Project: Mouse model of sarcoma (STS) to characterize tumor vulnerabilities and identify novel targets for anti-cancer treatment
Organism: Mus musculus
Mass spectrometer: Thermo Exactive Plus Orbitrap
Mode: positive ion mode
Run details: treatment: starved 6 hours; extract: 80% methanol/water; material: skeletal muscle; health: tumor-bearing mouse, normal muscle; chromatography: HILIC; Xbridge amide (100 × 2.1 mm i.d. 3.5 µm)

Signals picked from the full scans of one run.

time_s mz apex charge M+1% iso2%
543 838.669 7.7e4 - - -
543 628.750 7.2e4 - - -
543 882.682 6.9e4 - - -
543 368.862 6.4e4 - - -
543 614.789 6.1e4 - - -
543 333.092 4.1e4 - - -
544 474.804 3.1e5 - - -
544 687.728 2.4e5 - - -
544 688.727 1.9e5 - - -
544 670.734 1.5e5 - - -
544 234.898 1.5e5 - - -
544 490.884 1.4e5 - - -
544 833.694 1.1e5 - - -
544 750.762 1.1e5 - - -
544 883.682 9.9e4 - - -
544 329.966 9.0e4 - - -
544 322.875 8.3e4 - - -
544 332.964 8.2e4 - - -
544 176.861 8.1e4 - - -
544 193.911 7.8e4 - - -
544 648.293 7.0e4 - - -
544 808.672 6.5e4 - - -
544 556.766 6.3e4 - - -
544 476.905 6.0e4 - - -
544 221.905 3.8e4 - - -
545 376.929 3.8e5 - - -
545 136.948 3.5e5 - - -
545 624.750 2.9e5 - - -
545 390.859 2.0e5 - - -
545 136.959 1.8e5 - - -
545 456.791 1.3e5 - - -
545 136.951 1.1e5 - - -
545 334.919 1.1e5 - - -
545 512.741 9.7e4 - - -
545 489.840 9.3e4 - - -
545 234.958 7.2e4 - - -
545 658.705 6.5e4 - - -
545 508.781 5.2e4 - - -
546 472.786 5.0e5 - - -
546 278.952 4.8e5 1 16 -
546 332.818 4.7e5 - - -
546 392.907 4.7e5 1 7 23
546 630.782 3.2e5 1 15 67
546 138.920 3.0e5 - - -
546 570.763 2.9e5 1 10 60
546 526.774 2.7e5 - - -
546 474.785 2.1e5 - - -
546 430.795 2.1e5 - - -
546 348.785 1.9e5 - - -
546 626.750 1.8e5 - - -
546 98.924 1.8e5 - - -
546 532.807 1.7e5 - - -
546 528.772 1.6e5 - - -
546 487.841 1.6e5 - - -
546 136.924 1.1e5 - - -
546 172.907 1.1e5 - - -
546 534.806 9.1e4 - - -
546 178.866 8.7e4 - - -
546 707.695 8.6e4 - - -
546 350.783 8.2e4 - - -
546 248.933 6.4e4 - - -
546 566.709 6.3e4 - - -
546 756.683 6.1e4 - - -
546 312.828 6.1e4 - - -
546 807.674 5.9e4 - - -
546 166.951 5.7e4 - - -
546 360.813 5.4e4 - - -
546 657.708 5.2e4 - - -
546 448.873 4.9e4 - - -
546 612.716 2.6e4 - - -
548 374.810 3.2e5 - - -
548 510.743 1.7e5 - - -
548 414.763 1.5e5 - - -
548 632.760 1.2e5 - - -
548 376.807 1.1e5 - - -
548 474.766 1.1e5 - - -
548 334.816 7.1e4 - - -
548 458.790 5.2e4 - - -
548 755.684 5.0e4 - - -
548 96.934 3.5e4 - - -
549 336.853 7.9e4 - - -
549 476.782 2.8e4 - - -
550 336.915 6.6e4 - - -
550 198.090 5.1e4 - - -
550 176.889 4.6e4 - - -
550 352.893 4.2e4 - - -
550 275.856 3.9e4 - - -
550 432.841 3.6e4 - - -
550 634.762 3.5e4 - - -
550 432.792 3.5e4 - - -
550 568.707 3.4e4 - - -
550 222.988 3.3e4 - - -
550 610.696 2.8e4 - - -
551 294.930 4.6e5 1 10 -
551 412.765 3.3e5 - - -
551 176.885 2.2e5 - - -
551 350.896 1.7e5 - - -
551 370.754 1.5e5 - - -
551 280.950 1.4e5 - - -
551 194.033 1.1e5 - - -
551 306.775 1.1e5 - - -
551 252.806 1.1e5 - - -
551 572.742 7.4e4 - - -
551 98.926 7.1e4 - - -
551 112.896 6.3e4 - - -
551 415.019 6.2e4 - - -
551 388.720 5.5e4 - - -
551 404.751 5.4e4 - - -
551 279.086 4.4e4 - - -
551 331.823 4.3e4 - - -
551 468.731 4.1e4 - - -
551 269.945 4.0e4 - - -
551 512.721 3.9e4 - - -
551 550.678 3.9e4 - - -
551 416.742 3.8e4 - - -
551 574.721 3.7e4 - - -
551 338.832 3.5e4 - - -
551 196.944 3.3e4 - - -
551 318.888 2.8e4 - - -
551 476.763 2.8e4 - - -
551 392.288 2.5e4 - - -
552 232.842 3.9e5 - - -
552 231.989 2.8e5 - - -
552 316.786 2.3e5 - - -
552 276.832 2.1e5 - - -
552 207.989 1.7e5 - - -
552 252.919 1.6e5 - - -
552 236.941 1.2e5 - - -
552 376.789 1.1e5 - - -
552 232.074 1.1e5 - - -
552 234.840 9.6e4 - - -
552 94.927 8.6e4 - - -
552 414.744 7.6e4 - - -
552 336.949 6.5e4 - - -
552 196.953 5.9e4 - - -
552 181.029 5.9e4 - - -
552 372.753 5.4e4 - - -
552 278.830 5.4e4 - - -
552 233.987 4.8e4 - - -
552 476.745 4.7e4 - - -
552 220.910 4.7e4 - - -
552 378.787 4.6e4 - - -
552 374.905 4.5e4 - - -
552 274.105 3.8e4 - - -
552 209.987 3.7e4 - - -
552 74.071 3.7e4 - - -
552 276.877 3.6e4 - - -
552 452.700 3.4e4 - - -
552 427.944 3.2e4 - - -
552 512.996 3.1e4 - - -
552 246.005 3.0e4 - - -
552 254.917 2.9e4 - - -
552 244.910 2.5e4 - - -
554 236.888 9.2e4 - - -
554 298.993 7.9e4 - - -
554 387.011 4.3e4 - - -
554 82.014 4.3e4 - - -
554 238.939 4.2e4 - - -
554 200.069 4.1e4 - - -
554 222.030 3.5e4 - - -
554 154.942 3.2e4 - - -
554 327.009 3.1e4 - - -
554 86.060 3.0e4 - - -
554 178.951 2.7e4 - - -
554 217.939 2.3e4 - - -
554 124.059 2.1e4 - - -
554 99.979 2.0e4 - - -
555 298.814 3.2e5 - - -
555 158.013 1.9e5 - - -
555 126.103 1.8e5 - - -
555 314.845 1.6e5 - - -
555 116.986 1.2e5 - - -
555 144.033 1.1e5 - - -
555 143.036 9.7e4 - - -
555 258.879 9.3e4 - - -
555 234.834 9.3e4 - - -
555 396.791 8.4e4 - - -
555 109.076 6.7e4 - - -
555 184.074 5.2e4 - - -
555 349.055 4.9e4 - - -
555 70.065 4.6e4 - - -
555 412.823 4.4e4 - - -
555 428.037 4.3e4 - - -
555 233.079 4.2e4 - - -
555 137.046 3.9e4 - - -
555 316.844 3.6e4 - - -
555 143.039 3.5e4 - - -
555 119.019 3.3e4 - - -
555 227.114 3.2e4 - - -
555 190.003 2.6e4 - - -
555 101.071 2.4e4 - - -
556 340.882 4.4e5 - - -
556 196.878 4.2e5 - - -
556 170.033 2.2e5 - - -
556 160.133 2.1e5 - - -
556 216.868 2.0e5 - - -
556 276.908 1.8e5 - - -
556 438.859 1.5e5 - - -
556 158.922 1.4e5 - - -
556 176.933 8.1e4 - - -
